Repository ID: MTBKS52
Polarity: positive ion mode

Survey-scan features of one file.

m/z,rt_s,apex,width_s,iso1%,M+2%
652.644,1077,3.7e1,5,-,-
482.778,1078,3.4e1,6,-,-
174.460,1078,2.0e1,4,-,-
449.787,1078,1.9e1,7,-,-
246.415,1078,4.8e1,4,-,-
607.676,1078,2.9e1,7,-,-
511.750,1078,2.5e1,2,-,-
345.844,1079,3.5e1,4,-,-
133.969,1079,2.9e1,8,-,-
636.694,1079,2.4e1,3,-,-
531.764,1079,5.3e1,5,-,-
322.355,1079,3.1e1,6,-,-
693.662,1079,1.9e1,4,-,-
159.965,1080,5.5e1,7,-,-
269.904,1080,4.8e1,4,-,-
165.452,1080,7.6e1,3,-,-
341.849,1080,2.2e1,4,-,-
223.916,1081,7.0e1,4,-,-
111.520,1081,1.7e1,2,-,-
139.967,1081,5.4e1,4,-,-
335.872,1081,2.3e1,5,-,-
539.766,1082,1.5e1,6,-,-
679.670,1082,1.1e1,4,-,-
338.852,1083,8.1e1,7,-,-
139.029,1083,2.2e1,5,-,-
307.867,1083,1.8e1,4,-,-
249.890,1083,1.7e1,4,-,-
153.956,1083,1.9e1,5,-,-
210.923,1084,5.6e1,3,-,-
388.826,1084,1.8e1,3,-,-
112.018,1084,4.5e1,4,-,-
166.444,1085,1.2e1,5,-,-
320.354,1085,1.5e1,5,-,-
110.518,1086,3.9e1,6,-,-
115.977,1086,2.1e1,4,-,-
201.002,1087,2.3e1,5,-,-
100.508,1087,1.9e1,7,-,-
195.918,1087,1.8e1,6,-,-
298.883,1088,8.1e0,4,-,-
111.972,1089,4.0e1,6,-,-
241.393,1089,1.3e1,6,-,-
143.959,1089,4.5e1,7,-,-
224.895,1089,6.4e0,3,-,-
131.934,1090,1.4e1,3,-,-
300.878,1090,1.3e1,4,-,-
238.910,1090,1.0e1,3,-,-
299.892,1091,1.6e1,3,-,-
223.988,1091,1.1e1,5,-,-
338.848,1092,6.3e1,4,-,-
455.766,1092,2.3e1,3,-,-
301.885,1092,1.2e1,8,-,-
171.996,1093,4.5e1,4,-,-
328.852,1093,8.3e0,3,-,-
467.795,1093,7.9e0,4,-,-
542.685,1094,4.1e0,5,-,-
508.770,1094,4.1e0,5,-,-
126.968,1094,1.4e1,3,-,-
306.868,1095,1.4e1,4,-,-
139.020,1095,1.3e1,4,-,-
100.509,1096,1.3e1,3,-,-
193.922,1096,9.1e1,8,-,-
128.956,1096,4.3e1,7,-,-
102.014,1096,6.1e0,4,-,-
137.966,1097,5.0e0,5,-,-
143.965,1098,4.7e1,4,-,-
531.772,1098,8.1e0,5,-,-
114.970,1098,3.5e1,8,-,-
129.034,1098,1.1e1,4,-,-
160.970,1098,9.5e0,5,-,-
169.971,1099,1.0e1,2,-,-
126.986,1099,8.1e0,3,-,-
183.997,1099,7.6e0,6,-,-
184.992,1100,2.3e1,4,-,-
101.049,1100,1.2e1,5,-,-
147.959,1100,1.0e1,5,-,-
110.018,1100,2.7e1,10,-,-
153.950,1100,1.1e1,4,-,-
494.800,1101,5.1e0,5,-,-
139.017,1101,1.3e1,5,-,-
124.956,1101,4.3e0,3,-,-
145.947,1102,3.1e1,9,-,-
338.848,1103,5.4e1,3,-,-
139.964,1103,5.1e1,7,-,-
310.851,1103,3.1e1,5,-,-
208.961,1103,7.5e0,3,-,-
334.861,1103,1.4e1,4,-,-
110.518,1103,5.1e0,3,-,-
165.457,1105,3.0e1,5,-,-
246.869,1105,2.3e1,4,-,-
193.925,1106,7.1e1,4,-,-
129.044,1106,2.0e1,7,-,-
140.960,1106,1.3e1,4,-,-
305.882,1106,9.1e0,4,-,-
149.952,1107,1.7e1,6,-,-
100.510,1107,1.0e1,4,-,-
156.971,1108,2.5e1,5,-,-
171.993,1108,1.3e1,3,-,-
111.972,1108,1.0e1,4,-,-
112.956,1108,8.1e0,4,-,-
234.951,1108,5.6e1,3,-,-
287.866,1109,1.2e1,4,-,-
143.964,1109,5.4e1,6,-,-
102.087,1110,3.0e0,5,-,-
146.949,1112,2.4e1,7,-,-
112.962,1113,9.7e0,7,-,-
128.956,1113,4.0e1,11,-,-
139.032,1113,1.8e1,12,-,-
115.974,1113,6.1e0,7,-,-
111.030,1114,3.1e1,6,-,-
100.512,1115,7.7e0,6,-,-
107.956,1116,1.8e1,5,-,-
234.939,1116,2.4e1,8,-,-
172.010,1117,7.1e0,6,-,-
303.868,1117,1.0e1,4,-,-
135.942,1118,3.0e1,6,-,-
139.961,1118,2.8e1,4,-,-
111.038,1119,2.3e1,3,-,-
142.965,1120,5.5e1,7,-,-
182.986,1120,5.3e1,11,-,-
174.453,1121,4.0e0,3,-,-
130.969,1121,8.1e1,23,-,-
142.970,1121,3.1e1,7,-,-
141.000,1123,1.7e1,3,-,-
146.942,1123,2.8e1,10,-,-
135.945,1124,2.8e1,7,-,-
128.955,1124,2.4e1,5,-,-
139.021,1125,1.9e1,4,-,-
108.956,1125,3.0e0,3,-,-
117.934,1126,1.9e1,5,-,-
128.034,1126,4.1e0,3,-,-
157.042,1126,1.3e1,4,-,-
115.976,1127,5.1e0,4,-,-
131.980,1127,5.9e0,6,-,-
101.969,1127,2.0e0,4,-,-
139.969,1128,3.7e1,5,-,-
139.028,1128,1.3e1,4,-,-
303.099,1128,5.1e0,4,-,-
542.739,1128,3.0e0,2,-,-
143.963,1128,5.9e1,7,-,-
310.840,1128,9.5e0,4,-,-
187.978,1129,8.1e0,4,-,-
183.981,1129,6.4e0,5,-,-
179.074,1130,6.1e0,2,-,-
203.045,1130,7.1e0,2,-,-
258.889,1131,2.4e1,4,-,-
107.954,1131,1.9e1,6,-,-
100.937,1131,7.1e0,4,-,-
118.946,1131,6.8e1,18,-,-
142.966,1131,4.4e1,6,-,-
126.961,1131,6.4e0,5,-,-
163.966,1132,1.0e1,5,-,-
188.919,1132,6.1e0,3,-,-
339.844,1132,5.1e0,4,-,-
106.996,1132,5.1e0,5,-,-
131.963,1132,3.0e0,6,-,-
139.967,1132,4.2e1,4,-,-
388.811,1132,5.1e0,4,-,-
234.947,1133,1.6e1,4,-,-
101.050,1134,1.2e1,3,-,-
191.945,1134,7.9e0,6,-,-
285.818,1134,3.0e0,3,-,-
128.956,1134,2.9e1,10,-,-
154.966,1134,1.3e1,4,-,-
406.816,1134,6.1e0,6,-,-
136.958,1134,5.1e0,3,-,-
108.965,1135,3.0e0,4,-,-
135.948,1135,4.8e1,15,-,-
113.966,1135,4.5e1,16,-,-
149.946,1135,6.4e0,3,-,-
410.823,1136,5.1e0,4,-,-
126.974,1136,5.1e0,6,-,-
143.614,1136,2.0e0,5,-,-
143.964,1136,4.6e1,5,-,-
142.962,1137,2.8e1,4,-,-
139.959,1137,2.1e1,6,-,-
193.923,1138,2.8e1,9,-,-
139.026,1138,1.9e1,6,-,-
129.042,1138,1.3e1,8,-,-
100.941,1138,1.1e1,4,-,-
186.962,1138,5.5e1,4,-,-
241.878,1138,1.0e1,4,-,-
246.853,1138,8.1e0,5,-,-
103.959,1138,4.1e0,5,-,-
146.938,1139,3.0e1,8,-,-
310.839,1139,1.1e1,4,-,-
137.978,1139,5.1e0,4,-,-
276.914,1139,9.1e0,4,-,-
130.005,1140,1.1e1,4,-,-
334.886,1140,4.2e0,5,-,-
285.851,1140,4.1e0,3,-,-
491.748,1140,3.0e0,6,-,-
114.981,1141,8.9e0,3,-,-
128.951,1141,2.4e1,6,-,-
133.943,1141,2.0e0,3,-,-
101.045,1142,8.1e0,6,-,-
136.944,1142,6.1e0,3,-,-
186.954,1142,3.9e1,4,-,-
146.944,1142,2.1e1,5,-,-
153.943,1143,4.1e0,4,-,-
281.906,1143,2.0e0,4,-,-
118.945,1143,5.8e1,3,-,-
135.950,1143,4.7e1,7,-,-
163.950,1145,2.8e1,8,-,-
421.792,1146,4.1e0,5,-,-
130.970,1146,6.2e1,5,-,-
156.970,1146,1.3e1,9,-,-
385.085,1146,3.0e0,2,-,-
117.939,1147,3.0e1,3,-,-
484.681,1147,2.0e0,6,-,-
129.051,1148,1.5e1,4,-,-
111.030,1148,2.3e1,4,-,-
106.994,1149,5.1e0,6,-,-
131.969,1149,5.1e0,6,-,-
519.709,1149,2.0e0,4,-,-
258.875,1150,1.2e1,6,-,-
213.907,1150,3.0e0,6,-,-
186.982,1151,2.4e1,7,-,-
170.890,1151,3.0e0,2,-,-
449.815,1151,3.0e0,3,-,-
113.968,1151,3.5e1,3,-,-
215.891,1151,4.1e0,5,-,-
148.957,1151,2.0e0,5,-,-
118.944,1152,6.2e1,13,-,-
100.936,1152,9.1e0,7,-,-
164.962,1152,6.1e0,5,-,-
143.959,1153,4.7e1,5,-,-
340.826,1153,6.1e0,4,-,-
106.990,1153,6.2e0,4,-,-
128.027,1153,4.1e0,7,-,-
111.037,1154,2.4e1,5,-,-
467.766,1155,2.0e0,4,-,-
157.036,1156,1.5e1,3,-,-
529.770,1156,2.0e0,4,-,-
128.944,1156,1.8e1,7,-,-
165.053,1156,1.0e1,7,-,-
114.069,1157,3.0e0,6,-,-
417.848,1157,2.0e0,5,-,-
135.949,1157,4.7e1,3,-,-
159.967,1157,2.0e1,3,-,-
163.937,1159,2.8e1,4,-,-
111.028,1159,1.6e1,3,-,-
164.941,1159,7.1e0,4,-,-
466.701,1159,2.0e0,5,-,-
156.963,1159,9.6e0,4,-,-
106.996,1159,5.3e0,3,-,-
118.948,1160,5.4e1,6,-,-
414.732,1160,5.1e0,3,-,-
145.933,1160,3.4e1,4,-,-
131.944,1161,4.1e0,3,-,-
186.954,1161,4.2e1,5,-,-
135.948,1162,4.6e1,4,-,-
130.972,1163,5.1e1,4,-,-
304.876,1163,6.4e0,6,-,-
398.780,1163,3.0e0,3,-,-
143.952,1164,2.1e1,3,-,-
276.892,1164,7.6e0,4,-,-
275.897,1164,8.1e0,4,-,-
107.953,1165,2.0e1,5,-,-
407.767,1165,2.0e0,4,-,-
107.069,1167,2.0e0,4,-,-
